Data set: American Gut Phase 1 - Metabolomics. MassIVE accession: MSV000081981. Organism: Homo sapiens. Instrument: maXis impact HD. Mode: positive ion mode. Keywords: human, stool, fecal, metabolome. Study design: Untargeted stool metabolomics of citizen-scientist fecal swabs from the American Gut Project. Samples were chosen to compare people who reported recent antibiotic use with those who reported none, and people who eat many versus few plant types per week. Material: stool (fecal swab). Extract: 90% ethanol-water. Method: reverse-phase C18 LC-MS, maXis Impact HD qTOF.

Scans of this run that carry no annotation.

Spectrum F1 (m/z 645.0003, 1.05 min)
intense [50-100%]: [104.1085 / 142.0742 / 164.1619 / 251.0683 / 302.9367 / 313.1700 / 336.9662 / 342.2394 / 384.9096 / 388.7657 / 407.7606 / 507.3965 / 590.8191 / 593.1072 / 619.7559 / 619.9770]
moderate [15-50%]: [344.0990]

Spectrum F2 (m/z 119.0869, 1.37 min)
intense [50-100%]: [96.0155]

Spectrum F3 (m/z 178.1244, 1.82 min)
intense [50-100%]: [178.1209]
moderate [15-50%]: [119.0485]
faint [0-15%]: [84.9601 / 91.0550 / 126.9722 / 128.9546 / 131.0052 / 131.0290 / 139.0191 / 156.9612 / 158.9576 / 167.0230]

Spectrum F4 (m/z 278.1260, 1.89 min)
intense [50-100%]: [259.1162]
moderate [15-50%]: [231.0960 / 233.0107 / 278.1274]
faint [0-15%]: [116.0713 / 183.9056 / 190.0728 / 192.9394 / 197.0479 / 201.0463 / 227.8686 / 236.1273 / 238.9986 / 242.1067 / 259.0826]

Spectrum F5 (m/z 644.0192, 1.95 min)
intense [50-100%]: [177.9600 / 197.0859 / 204.8824 / 226.9182 / 232.9505 / 262.1247 / 440.0357 / 464.9898 / 472.3982 / 481.8467 / 502.7965 / 524.0407 / 550.0502 / 563.8267 / 601.4169 / 611.7891 / 622.7722 / 625.0633]
moderate [15-50%]: [123.0122 / 309.0409 / 505.1646 / 598.8007 / 603.0229 / 640.9955]

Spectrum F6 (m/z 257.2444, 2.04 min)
intense [50-100%]: [239.1500]
moderate [15-50%]: [89.0588 / 133.0867]
faint [0-15%]: [87.0439 / 90.0657 / 96.0436 / 103.0762 / 116.0677 / 134.0935 / 154.0580 / 177.1136 / 178.1104 / 182.0599 / 201.1823 / 221.1210 / 221.1433 / 227.1689 / 238.0700 / 238.1053 / 240.1519 / 241.1526 / 242.0165 / 250.8932 / 251.0492]

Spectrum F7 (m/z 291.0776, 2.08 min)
intense [50-100%]: [289.0897]
moderate [15-50%]: [291.0736]
faint [0-15%]: [111.0064 / 136.0774 / 139.0520 / 140.0659 / 151.9540 / 160.9852 / 177.0430 / 178.9965 / 221.0629 / 222.0205 / 228.2084 / 231.0653 / 231.0846 / 233.0388 / 233.0642 / 235.9502 / 247.0944 / 249.0479 / 249.9361 / 267.8760 / 269.0252 / 272.8769 / 274.0403 / 289.1801]

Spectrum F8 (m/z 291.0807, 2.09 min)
intense [50-100%]: [289.0893]
moderate [15-50%]: [291.0776]
faint [0-15%]: [145.0206 / 148.0872 / 172.9735 / 177.0365 / 189.0243 / 195.0555 / 198.9815 / 200.0856 / 205.0033 / 212.0394 / 231.0847 / 234.9213 / 241.8587 / 242.0659 / 247.0929 / 266.9467 / 272.8015]

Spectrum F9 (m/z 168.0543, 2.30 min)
intense [50-100%]: [168.0538]
moderate [15-50%]: [84.9585]
faint [0-15%]: [107.0857 / 114.9705 / 126.0487 / 126.9439 / 136.0436 / 139.0504 / 142.9786 / 144.0001 / 144.9901 / 148.0530 / 151.0948 / 159.0351]

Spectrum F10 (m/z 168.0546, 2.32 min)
intense [50-100%]: [168.0546]
moderate [15-50%]: [139.0491]
faint [0-15%]: [84.9587 / 115.0070 / 117.0376 / 121.0726 / 126.0456 / 131.0002 / 131.0405 / 132.9781 / 139.9856 / 143.9395 / 148.0565 / 149.9834 / 151.0237]

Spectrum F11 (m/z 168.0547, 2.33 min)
intense [50-100%]: [168.0545]
moderate [15-50%]: [139.0514 / 146.0415]
faint [0-15%]: [84.9572 / 114.9679 / 115.0041 / 117.0390 / 123.0869 / 125.9866 / 126.0330 / 126.0418 / 133.0174 / 140.9492 / 145.0504 / 150.0565 / 151.0941 / 155.0473 / 163.0204 / 165.0285]

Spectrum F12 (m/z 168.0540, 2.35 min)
intense [50-100%]: [168.0562]
moderate [15-50%]: [84.9594 / 117.0403 / 125.9851]
faint [0-15%]: [88.9888 / 93.0689 / 122.1068 / 123.0418 / 125.0830 / 139.0479 / 143.9949 / 146.0375 / 146.9724 / 161.0110]

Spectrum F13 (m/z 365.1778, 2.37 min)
intense [50-100%]: [365.1788]
moderate [15-50%]: [347.1667 / 363.1648]
faint [0-15%]: [95.0872 / 165.9990 / 171.1348 / 189.0691 / 220.0915 / 221.1829 / 229.0260 / 260.9642 / 261.0375 / 281.8872 / 301.1375 / 303.1444 / 306.0347 / 312.9451 / 319.2132 / 347.1342 / 348.1649 / 363.3166]

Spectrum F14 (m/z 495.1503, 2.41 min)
intense [50-100%]: [495.1513]
faint [0-15%]: [142.9099 / 145.0194 / 175.0614 / 177.0515 / 180.0954 / 185.0111 / 240.8904 / 267.0322 / 274.1165 / 304.0515 / 304.2239 / 329.1694 / 330.0939 / 337.0848 / 338.2214 / 340.1153 / 343.6723 / 367.1629 / 372.9738 / 375.1956 / 376.1543 / 415.1876 / 416.2119 / 417.2164 / 418.0573 / 493.1617 / 493.2406]

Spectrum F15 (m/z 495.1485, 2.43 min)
intense [50-100%]: [495.1547]
faint [0-15%]: [89.0581 / 159.9854 / 183.0710 / 185.0623 / 199.0982 / 213.0507 / 214.0102 / 283.0483 / 287.1481 / 304.9261 / 335.1492 / 337.0592 / 371.1660 / 376.0486 / 379.0519 / 380.1334 / 406.4842 / 407.0360 / 409.0127 / 410.1923 / 421.4806 / 475.2625 / 480.1358 / 481.0522 / 491.2123 / 492.2284 / 493.1735]

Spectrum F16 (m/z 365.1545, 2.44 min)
intense [50-100%]: [363.1625 / 365.1567]
faint [0-15%]: [171.1383 / 182.0724 / 194.0698 / 238.9482 / 250.8821 / 259.7878 / 261.1294 / 264.1083 / 275.1098 / 305.0208 / 319.1419 / 321.1528 / 321.1999 / 321.3090 / 339.2178 / 340.2254 / 345.1547 / 346.1314]

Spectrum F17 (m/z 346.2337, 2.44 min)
intense [50-100%]: [327.2010]
moderate [15-50%]: [89.0596 / 133.0855 / 177.1120 / 328.2053]
faint [0-15%]: [90.0632 / 134.0874 / 178.1132 / 221.1385 / 239.1516 / 265.1638 / 283.1741 / 309.1937 / 329.2039 / 344.2266]

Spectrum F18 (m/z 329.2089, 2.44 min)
intense [50-100%]: [89.0598 / 133.0852 / 327.2012]
moderate [15-50%]: [177.1114]
faint [0-15%]: [87.0448 / 89.0290 / 90.0628 / 91.0626 / 91.0762 / 107.0694 / 131.0696 / 134.0897 / 135.0943 / 151.0988 / 178.1165 / 221.0239 / 221.1384 / 239.1479 / 240.1559 / 266.0223 / 283.1724 / 284.1846 / 309.1894 / 329.2074]

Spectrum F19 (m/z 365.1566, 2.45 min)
intense [50-100%]: [363.1617 / 365.1573]
faint [0-15%]: [168.0659 / 183.0548 / 224.0913 / 305.1598 / 306.1573 / 363.0615]

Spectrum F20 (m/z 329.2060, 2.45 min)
intense [50-100%]: [89.0595 / 133.0858 / 327.2015]
moderate [15-50%]: [177.1119]
faint [0-15%]: [87.0439 / 90.0627 / 107.0661 / 131.0700 / 134.0899 / 135.1013 / 151.0961 / 176.1009 / 178.1155 / 195.1231 / 221.1385 / 222.1437 / 239.1503 / 240.1561 / 283.1761 / 284.1783 / 309.1906 / 329.2075]

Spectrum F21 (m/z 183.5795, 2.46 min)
intense [50-100%]: [139.0541 / 161.0639]
moderate [15-50%]: [126.0448 / 141.9393 / 141.9593 / 163.0269]
faint [0-15%]: [125.0367 / 135.0778 / 137.0527 / 148.0589 / 166.0848 / 179.9897]

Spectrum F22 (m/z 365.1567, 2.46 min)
intense [50-100%]: [363.1620]
faint [0-15%]: [305.1563 / 306.1629 / 365.1571]

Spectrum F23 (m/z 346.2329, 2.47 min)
intense [50-100%]: [327.2008]
moderate [15-50%]: [89.0597 / 133.0855 / 177.1114 / 328.2032]
faint [0-15%]: [90.0632 / 134.0889 / 178.1159 / 221.1386 / 239.1487 / 265.1631 / 283.1734 / 329.2081 / 344.2259]

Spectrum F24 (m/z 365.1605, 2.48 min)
intense [50-100%]: [363.1620]
faint [0-15%]: [305.1558 / 306.1612 / 365.1622]

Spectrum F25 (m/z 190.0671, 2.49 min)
intense [50-100%]: [190.0688]
faint [0-15%]: [97.9688 / 100.9890 / 117.0387 / 121.9685 / 126.0450 / 128.0504 / 131.9622 / 139.0540 / 148.0590 / 149.9648 / 161.0638 / 168.0518]

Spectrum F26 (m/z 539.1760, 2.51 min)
intense [50-100%]: [539.1758]
faint [0-15%]: [139.0538 / 195.0694 / 232.1462 / 233.9718 / 240.9800 / 258.0785 / 265.0957 / 303.0586 / 317.9008 / 349.7594 / 350.0699 / 371.0269 / 375.2027 / 377.9958 / 410.0074 / 410.7591 / 419.2356 / 437.2257 / 439.2069 / 440.2344 / 448.9733 / 465.2407 / 500.9630 / 501.7874 / 502.3231 / 530.2478 / 537.2233]

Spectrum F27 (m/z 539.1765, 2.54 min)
intense [50-100%]: [539.1754]
moderate [15-50%]: [419.2299 / 439.2464]
faint [0-15%]: [149.0371 / 149.1329 / 159.0726 / 169.0034 / 172.0701 / 227.0502 / 292.9215 / 312.9551 / 331.2036 / 381.0530 / 420.2313 / 436.8929 / 441.1467 / 443.9978 / 450.2108 / 453.2410 / 469.0532 / 470.9914 / 480.9962 / 482.4725 / 482.9243 / 518.9899 / 523.8407 / 527.5116 / 537.1379]

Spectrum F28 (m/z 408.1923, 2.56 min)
intense [50-100%]: [408.1884]
moderate [15-50%]: [114.9218 / 187.0546 / 197.0343 / 223.1395 / 235.0217 / 274.0788 / 288.9006 / 305.1530 / 319.1862 / 334.0758 / 363.1600 / 389.2224 / 406.2063]
faint [0-15%]: [84.0439 / 220.0943 / 227.0553 / 247.0933 / 262.8866 / 272.9812 / 351.0799 / 367.0549 / 383.2229 / 390.1259 / 392.0698]

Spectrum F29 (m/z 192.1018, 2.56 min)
intense [50-100%]: [192.1032]
moderate [15-50%]: [146.0580]
faint [0-15%]: [128.0491 / 149.0831 / 149.9540 / 150.0930 / 181.0744]

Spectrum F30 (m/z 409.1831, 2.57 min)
intense [50-100%]: [407.1870 / 409.1837]
faint [0-15%]: [133.0870 / 136.0770 / 203.8514 / 231.0837 / 233.0653 / 233.1642 / 260.9280 / 262.1591 / 270.7513 / 287.1324 / 317.1681 / 319.1368 / 339.2158 / 340.2017 / 349.2271 / 365.9544 / 407.1205 / 407.2698]

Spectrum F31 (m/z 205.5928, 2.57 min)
intense [50-100%]: [183.0762]
moderate [15-50%]: [139.0559 / 145.0147 / 161.0667]
faint [0-15%]: [122.9998 / 124.9926 / 127.0527 / 127.1106 / 135.0512 / 141.0908 / 148.0589 / 152.0612 / 163.0288 / 187.0310 / 189.0441 / 190.0497 / 195.0473 / 203.0202 / 203.9963]

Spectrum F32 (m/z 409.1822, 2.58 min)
intense [50-100%]: [407.1885 / 409.1836]
faint [0-15%]: [275.1111 / 321.1249 / 349.1849 / 350.1822 / 363.1615]

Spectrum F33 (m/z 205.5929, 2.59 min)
intense [50-100%]: [183.0790]
moderate [15-50%]: [161.0636 / 163.0267]
faint [0-15%]: [98.9880 / 104.9841 / 125.0965 / 145.0149 / 162.9979 / 163.0522 / 180.9918 / 181.0387 / 183.7811 / 184.9044 / 187.0335 / 189.0414 / 197.8762 / 199.0248 / 204.0807]

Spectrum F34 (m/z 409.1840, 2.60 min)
intense [50-100%]: [407.1888]
faint [0-15%]: [349.1848 / 350.1877 / 409.1859]

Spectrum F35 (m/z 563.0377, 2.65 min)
intense [50-100%]: [293.0139]
moderate [15-50%]: [481.2639]
faint [0-15%]: [135.0190 / 137.0350 / 145.1028 / 153.0305 / 241.0906 / 260.2853 / 271.0301 / 294.0185 / 295.0110 / 296.0089 / 312.0273 / 326.9978 / 344.2129 / 344.9962 / 349.1826 / 383.0838 / 415.1208 / 437.1414 / 462.2457 / 482.2529 / 482.3078 / 499.4617 / 527.1462 / 532.9619 / 549.2713 / 561.2856]

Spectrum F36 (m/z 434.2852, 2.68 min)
intense [50-100%]: [415.2541]
moderate [15-50%]: [89.0600 / 133.0856 / 177.1120 / 416.2581 / 432.2802]
faint [0-15%]: [87.0434 / 90.0629 / 131.0710 / 134.0894 / 175.0975 / 178.1160 / 221.1389 / 265.1659 / 283.1747 / 309.1925 / 327.2011 / 371.2284 / 417.2614 / 434.2835]

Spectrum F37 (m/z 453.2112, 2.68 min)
intense [50-100%]: [453.2098]
moderate [15-50%]: [451.2165]
faint [0-15%]: [127.0053 / 159.0329 / 173.0012 / 179.0645 / 255.1531 / 334.9011 / 349.0057 / 349.1827 / 363.1609 / 364.9806 / 379.2017 / 407.1844 / 428.2080 / 437.1145 / 437.2396 / 450.2393 / 451.1211]

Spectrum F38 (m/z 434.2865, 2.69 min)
intense [50-100%]: [415.2534]
moderate [15-50%]: [89.0599 / 133.0857 / 177.1123 / 416.2578 / 432.2802]
faint [0-15%]: [87.0445 / 90.0629 / 131.0701 / 134.0896 / 175.0958 / 178.1158 / 221.1378 / 222.1410 / 239.1474 / 265.1647 / 283.1741 / 309.1925 / 327.2009 / 371.2281 / 417.2589 / 434.2882]

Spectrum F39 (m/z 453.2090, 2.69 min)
intense [50-100%]: [453.2091]
moderate [15-50%]: [451.2125]
faint [0-15%]: [105.0367 / 120.0809 / 147.0643 / 195.9904 / 197.0772 / 211.0406 / 248.9875 / 255.1537 / 288.0422 / 288.1108 / 305.1735 / 313.1734 / 317.0516 / 322.1359 / 335.9883 / 352.8642 / 359.2312 / 364.1625 / 390.1198 / 393.2020 / 427.9906 / 434.1786 / 436.6745 / 437.2605 / 449.7452 / 451.4770]

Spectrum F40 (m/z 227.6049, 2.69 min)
intense [50-100%]: [189.0437 / 205.0926]
moderate [15-50%]: [126.0422 / 145.0176 / 161.0647 / 163.0297 / 183.0798 / 196.0870 / 207.0533 / 225.0667]
faint [0-15%]: [114.9510 / 122.0677 / 125.0352 / 128.9466 / 139.0521 / 145.0445 / 146.0235 / 159.0347 / 160.0560 / 161.0117 / 180.1381 / 187.0304 / 203.8766 / 204.0828 / 204.9611 / 206.0826 / 207.0346 / 222.8370]

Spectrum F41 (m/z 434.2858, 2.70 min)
intense [50-100%]: [415.2536]
moderate [15-50%]: [89.0597 / 133.0856 / 177.1118 / 416.2581 / 432.2800]
faint [0-15%]: [87.0440 / 90.0628 / 134.0893 / 178.1151 / 221.1379 / 239.1474 / 265.1639 / 283.1740 / 309.1908 / 327.2007 / 371.2271 / 417.2602 / 434.2852]

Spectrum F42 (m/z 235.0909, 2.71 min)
intense [50-100%]: [235.0907]
moderate [15-50%]: [138.0338 / 182.0584 / 205.0953]
faint [0-15%]: [100.9878 / 116.9628 / 117.0373 / 126.0329 / 145.0154 / 147.0351 / 156.0452 / 161.0361 / 161.0677 / 165.9935 / 174.0853 / 177.9908 / 179.0057 / 183.0822 / 184.0596 / 191.0612 / 198.0764 / 207.0533 / 213.0667 / 217.1397 / 218.0286 / 220.0975 / 221.0338 / 228.1564]

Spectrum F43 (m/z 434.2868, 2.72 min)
intense [50-100%]: [415.2536]
moderate [15-50%]: [89.0598 / 133.0857 / 177.1117 / 416.2568 / 432.2802]
faint [0-15%]: [87.0437 / 90.0634 / 131.0697 / 134.0885 / 178.1148 / 221.1387 / 265.1649 / 283.1738 / 309.1895 / 327.2012 / 371.2259 / 397.2428 / 417.2611 / 434.2883]

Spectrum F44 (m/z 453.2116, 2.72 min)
intense [50-100%]: [451.2148]
faint [0-15%]: [393.2098 / 394.2123 / 453.2111]

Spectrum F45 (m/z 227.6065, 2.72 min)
intense [50-100%]: [161.0658 / 183.0774 / 205.0928]
moderate [15-50%]: [121.1035 / 126.0488 / 126.9997 / 131.0057 / 163.0305 / 189.0435 / 207.0543]
faint [0-15%]: [100.9911 / 121.0719 / 144.9951 / 145.0165 / 159.0274 / 160.0566 / 163.1127 / 163.9362 / 165.1282 / 166.9559 / 171.0287 / 174.0748 / 177.0488 / 196.0860 / 200.1205 / 205.0192 / 206.1048 / 221.9293]

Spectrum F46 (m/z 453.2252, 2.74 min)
intense [50-100%]: [451.2150]
faint [0-15%]: [393.2095 / 394.2126]

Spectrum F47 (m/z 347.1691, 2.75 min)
intense [50-100%]: [347.1683]
faint [0-15%]: [89.0604 / 112.0871 / 160.0742 / 182.9731 / 194.1179 / 196.9172 / 198.0838 / 201.1374 / 212.0634 / 267.1216 / 273.0334 / 273.1256 / 287.0254 / 287.1479 / 291.3368 / 304.9300 / 306.0071 / 310.1098 / 321.1729 / 324.7977 / 327.1717 / 345.0964 / 345.1460]

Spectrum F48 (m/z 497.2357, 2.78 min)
intense [50-100%]: [497.2365]
moderate [15-50%]: [495.2397]
faint [0-15%]: [142.0773 / 152.9635 / 189.0446 / 209.0279 / 275.1150 / 301.1187 / 305.1554 / 333.0783 / 338.8112 / 366.2368 / 394.2159 / 401.0081 / 409.8095 / 423.1061 / 428.1044 / 437.1806 / 452.2183 / 453.1962 / 477.2447 / 490.8075 / 494.2473 / 495.0568 / 495.1424 / 495.1663]

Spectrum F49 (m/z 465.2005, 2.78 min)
intense [50-100%]: [465.1949]
moderate [15-50%]: [90.0652 / 407.1859]
faint [0-15%]: [89.0612 / 133.0854 / 135.0838 / 136.9286 / 137.0213 / 187.1450 / 189.1673 / 235.1102 / 238.1394 / 240.1566 / 247.1289 / 327.2062 / 338.9470 / 349.1833 / 369.2407 / 375.1302 / 376.8047 / 408.1900 / 417.1647 / 419.1118 / 422.2914 / 428.2994 / 462.1207 / 462.2889 / 463.2853]

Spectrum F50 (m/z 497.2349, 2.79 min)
intense [50-100%]: [497.2363]
moderate [15-50%]: [495.2434]
faint [0-15%]: [124.0501 / 161.1308 / 205.0249 / 231.0743 / 236.9710 / 251.1037 / 266.0240 / 269.9926 / 283.1010 / 323.1808 / 345.1457 / 354.2105 / 378.0894 / 389.1899 / 406.7809 / 407.1843 / 425.1336 / 437.1636 / 437.2385 / 438.2359 / 452.2130 / 467.2783 / 480.1257 / 490.9554 / 492.9387 / 495.1935]

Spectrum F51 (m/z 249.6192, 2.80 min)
intense [50-100%]: [227.1077 / 233.0679]
moderate [15-50%]: [89.0577 / 145.0140 / 161.0672 / 163.0282 / 174.0826 / 183.0781 / 189.0451 / 196.0807 / 205.0930 / 207.0516]
faint [0-15%]: [121.1035 / 126.0430 / 134.8475 / 146.0172 / 152.0594 / 163.9628 / 165.0686 / 197.0825 / 204.0842 / 206.0978 / 208.0572 / 218.0988 / 219.0784 / 227.0504 / 230.9211 / 248.0892]
